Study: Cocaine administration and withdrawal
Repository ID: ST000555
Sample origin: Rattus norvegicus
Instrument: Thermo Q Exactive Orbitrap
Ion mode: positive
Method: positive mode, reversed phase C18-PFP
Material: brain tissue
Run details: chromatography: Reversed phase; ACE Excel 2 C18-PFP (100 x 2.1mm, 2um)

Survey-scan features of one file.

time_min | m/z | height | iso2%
3.33 | 150.3 | 1.4e5 | -
3.36 | 839.2 | 2.2e5 | -
3.37 | 608.3 | 2.2e5 | 11
3.37 | 313.2 | 1.8e5 | -
3.38 | 96.0 | 1.6e5 | -
3.39 | 760.2 | 2.0e5 | -
3.40 | 817.1 | 4.1e5 | -
3.41 | 204.1 | 5.3e5 | 7
3.41 | 247.1 | 1.5e5 | -
3.43 | 470.0 | 4.9e5 | -
3.43 | 453.4 | 3.8e5 | 7
3.43 | 475.4 | 1.7e5 | 11
3.43 | 871.2 | 2.9e5 | -
3.44 | 697.3 | 2.0e5 | -
3.45 | 335.2 | 1.6e5 | -
3.45 | 652.3 | 1.5e5 | -
3.46 | 166.2 | 1.5e5 | -
3.47 | 182.2 | 2.9e6 | -
3.47 | 199.1 | 2.4e6 | -
3.47 | 204.2 | 2.9e5 | -
3.47 | 167.2 | 2.7e5 | -
3.47 | 378.7 | 1.9e5 | -
3.47 | 448.8 | 1.7e5 | -
3.47 | 708.7 | 1.5e5 | -
3.47 | 597.9 | 1.5e5 | 26
3.47 | 181.2 | 1.0e7 | -
3.47 | 198.0 | 8.3e6 | -
3.47 | 360.6 | 1.0e6 | 9
3.47 | 203.1 | 7.8e5 | -
3.47 | 135.2 | 5.3e5 | -
3.47 | 382.9 | 2.8e5 | -
3.47 | 270.1 | 2.4e5 | 10
3.47 | 595.9 | 2.1e5 | -
3.47 | 383.9 | 1.7e5 | -
3.47 | 594.0 | 1.6e5 | -
3.47 | 134.2 | 1.5e5 | -
3.48 | 180.2 | 1.4e6 | -
3.48 | 197.3 | 1.3e6 | -
3.48 | 377.6 | 4.0e5 | -
3.48 | 737.5 | 3.8e5 | -
